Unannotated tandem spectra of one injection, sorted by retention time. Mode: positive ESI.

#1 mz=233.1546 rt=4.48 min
{"ms2": [[99.0130, 19], [100.0198, 16], [101.0039, 63], [104.0147, 53], [112.0853, 60], [113.0695, 17], [114.0364, 100], [114.1005, 15], [115.0509, 15], [120.0797, 72], [127.0859, 14], [129.0707, 20], [129.1013, 31], [132.1017, 88], [133.1030, 14], [136.1098, 23], [145.0454, 17], [145.0960, 15], [150.0757, 14], [162.1230, 71], [173.0402, 80], [177.1400, 34], [181.0455, 18], [182.1010, 16], [185.1651, 16], [191.1199, 14], [192.1031, 19], [194.1652, 28], [203.0895, 17], [213.0453, 71], [214.0438, 30], [214.1340, 16], [220.1444, 83], [230.0784, 19], [231.0761, 18], [231.1709, 33]]}

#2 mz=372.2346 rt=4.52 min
{"ms2": [[104.0516, 1], [112.0852, 2], [115.0862, 1], [120.0795, 1], [126.1020, 4], [130.0633, 1], [131.0490, 2], [140.0810, 1], [159.0921, 5], [173.0412, 2], [183.1480, 1], [188.0706, 6], [189.0735, 1], [205.0972, 2], [214.1514, 2], [223.1581, 3], [225.1701, 1], [239.1488, 1], [242.1964, 1], [253.1633, 1], [256.1953, 1], [269.2078, 1], [270.1923, 2], [278.7074, 1], [279.1981, 30], [279.6996, 8], [280.1997, 1], [287.2175, 2], [341.2144, 1], [342.7140, 1], [343.2147, 1], [351.2271, 1], [355.2118, 1], [363.7241, 2], [364.2266, 1], [372.2377, 100]]}

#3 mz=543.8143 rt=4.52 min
{"ms2": [[199.1438, 6], [227.1389, 32], [228.1427, 4], [298.1757, 16], [299.1780, 3], [369.2116, 2], [386.7179, 3], [422.2382, 3], [471.7750, 2], [491.2965, 5], [491.7961, 3], [499.3125, 3], [504.3032, 6], [513.3093, 33], [513.8109, 19], [514.3096, 6], [535.3038, 100], [535.8055, 51], [536.3079, 17], [536.8075, 5], [543.8166, 21]]}

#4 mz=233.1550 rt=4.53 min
{"ms2": [[104.9988, 17], [114.0355, 17], [114.0995, 27], [115.0532, 22], [120.0799, 100], [128.1156, 17], [129.1012, 29], [130.0852, 26], [131.0477, 19], [132.0781, 21], [132.1008, 96], [133.0766, 20], [138.0517, 27], [142.0971, 17], [145.0941, 23], [149.0241, 20], [157.0636, 20], [158.9583, 17], [162.0619, 18], [162.1251, 23], [163.1059, 24], [169.1234, 19], [173.0413, 66], [173.0634, 21], [174.0746, 18], [181.0948, 27], [185.1671, 23], [187.0884, 19], [188.9664, 17], [202.0542, 20], [204.0905, 20], [214.1339, 25], [216.1106, 18], [230.0806, 35], [231.1713, 65], [233.1573, 22]]}

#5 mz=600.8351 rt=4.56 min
{"ms2": [[116.0697, 6], [129.1017, 10], [213.1603, 12], [227.1394, 8], [228.1330, 8], [229.1569, 5], [241.1546, 19], [298.1770, 5], [299.1425, 5], [301.0714, 5], [312.1886, 8], [313.1929, 5], [317.1070, 6], [348.0692, 5], [372.2374, 5], [372.7336, 7], [379.2127, 5], [401.1653, 6], [424.2500, 5], [454.1307, 5], [472.2549, 8], [561.3257, 5], [570.3322, 52], [570.8332, 27], [571.3392, 8], [583.8154, 5], [584.3045, 5], [592.3244, 100], [592.8284, 70], [593.3270, 21], [593.3696, 8], [593.8201, 6], [594.3191, 5], [598.6584, 6], [599.2373, 5], [600.8403, 34]]}

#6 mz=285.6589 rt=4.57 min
{"ms2": [[100.0746, 2], [100.1108, 13], [103.0529, 4], [114.0904, 100], [115.0939, 7], [120.0799, 30], [121.0643, 2], [121.0830, 3], [128.1057, 4], [131.1282, 5], [142.0860, 21], [156.1131, 4], [162.0912, 4], [166.0854, 5], [185.1642, 5], [188.1758, 2], [199.1807, 4], [213.1680, 6], [227.1836, 4], [230.1973, 12], [244.2121, 5]]}

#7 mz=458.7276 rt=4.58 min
{"ms2": [[98.0593, 5], [110.0566, 4], [110.0704, 4], [112.0826, 4], [117.0678, 4], [120.0799, 24], [121.0642, 6], [126.0531, 5], [128.0807, 4], [129.1017, 11], [131.0468, 5], [132.0791, 4], [133.0852, 100], [134.0272, 4], [134.0895, 6], [136.0632, 5], [151.1219, 4], [162.0929, 6], [169.1354, 6], [177.1122, 17], [183.1458, 5], [197.1276, 5], [199.1081, 4], [211.1440, 4], [221.1397, 7], [226.1535, 4], [245.1294, 5], [247.1083, 4], [264.1210, 8], [286.2122, 4], [310.1310, 5], [344.1675, 6], [360.1960, 4], [369.2112, 4], [385.1955, 6], [458.7265, 4]]}

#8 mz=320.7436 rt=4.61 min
{"ms2": [[100.0745, 3], [114.0542, 14], [114.0904, 100], [115.0931, 6], [116.0705, 3], [120.0789, 4], [128.1062, 3], [129.1012, 3], [131.1289, 7], [134.0256, 4], [142.0857, 80], [143.0891, 6], [152.9450, 6], [156.1020, 2], [157.1339, 2], [162.9740, 5], [185.1387, 9], [185.1650, 37], [186.1662, 3], [188.0695, 4], [199.1428, 5], [202.1660, 11], [213.1238, 3], [213.1603, 34], [214.1637, 6], [219.1145, 2], [227.1756, 4], [230.1955, 7], [244.2155, 3], [285.2279, 8], [289.1165, 2], [293.6794, 2], [298.2206, 9], [315.2496, 66], [316.2527, 14]]}

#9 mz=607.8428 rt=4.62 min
{"ms2": [[133.0605, 4], [213.1596, 4], [241.1547, 23], [242.1562, 4], [245.1311, 3], [312.1913, 13], [372.2375, 5], [372.7422, 2], [383.2287, 3], [386.2317, 3], [413.2342, 3], [443.7342, 2], [457.2709, 2], [479.2577, 3], [528.7917, 3], [555.3290, 3], [568.3379, 4], [568.8325, 5], [577.3389, 40], [577.8383, 18], [578.3344, 7], [578.8356, 2], [585.3236, 3], [590.3227, 3], [591.3207, 4], [599.3328, 100], [599.8350, 69], [599.9114, 3], [600.3365, 20], [600.8434, 5], [603.8124, 2], [605.2841, 2], [607.8471, 39]]}

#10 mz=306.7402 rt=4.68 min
{"ms2": [[95.0590, 4], [103.0524, 8], [105.0692, 2], [106.0628, 2], [112.0857, 5], [114.0905, 100], [115.0933, 7], [118.0631, 4], [126.1002, 7], [129.1013, 3], [130.0648, 19], [131.0484, 7], [132.0820, 2], [136.9745, 4], [142.0852, 28], [143.0732, 4], [144.0810, 3], [146.0602, 3], [151.0393, 7], [154.0973, 5], [159.0919, 7], [170.0580, 5], [171.1498, 7], [173.0198, 3], [188.0704, 8], [188.1497, 3], [188.1751, 8], [213.1599, 3], [221.1589, 3], [225.1703, 2], [237.8310, 5], [238.1671, 4], [239.1861, 3], [263.2011, 2], [301.2574, 3], [305.1569, 3]]}

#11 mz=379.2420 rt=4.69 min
{"ms2": [[112.0858, 2], [115.0856, 1], [126.1017, 3], [130.0643, 1], [140.0813, 1], [146.0595, 1], [159.0917, 5], [188.0707, 7], [189.0740, 1], [205.0973, 3], [221.1580, 1], [222.1599, 1], [225.1698, 1], [230.1651, 3], [239.1866, 1], [253.1658, 1], [256.2131, 2], [263.2027, 1], [277.6931, 1], [283.2245, 1], [284.2086, 2], [286.2056, 29], [286.7071, 9], [287.2081, 1], [288.2035, 1], [301.2343, 1], [318.1815, 1], [348.2226, 1], [349.7215, 2], [350.2229, 1], [362.2187, 1], [370.7324, 1], [371.2335, 1], [379.2453, 100]]}

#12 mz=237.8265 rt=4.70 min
{"ms2": [[97.0751, 6], [98.0588, 6], [105.0686, 9], [112.0854, 30], [113.0698, 4], [115.0857, 13], [118.0650, 4], [122.0959, 5], [126.1014, 18], [128.0609, 5], [130.0650, 33], [131.0672, 5], [132.0802, 32], [142.0641, 8], [143.0723, 6], [144.0810, 8], [146.0598, 22], [157.1076, 15], [158.0847, 15], [159.0914, 100], [160.0954, 15], [170.0598, 13], [171.0631, 6], [174.1351, 11], [183.1489, 14], [188.0708, 43], [188.1509, 9], [189.0736, 6], [189.0943, 5], [191.1158, 8], [215.1428, 7], [217.0849, 5], [218.1487, 6], [221.1584, 12], [225.1711, 11], [235.1079, 6]]}

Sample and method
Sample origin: Photorhabdus or Xenorhabdus
MS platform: impact
Preparation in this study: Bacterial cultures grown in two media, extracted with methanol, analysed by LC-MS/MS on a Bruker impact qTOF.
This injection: material: bacterial culture extract; extract: methanol; method: Bruker impact qTOF LC-MS/MS
Data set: PhotoXeno Thai screen
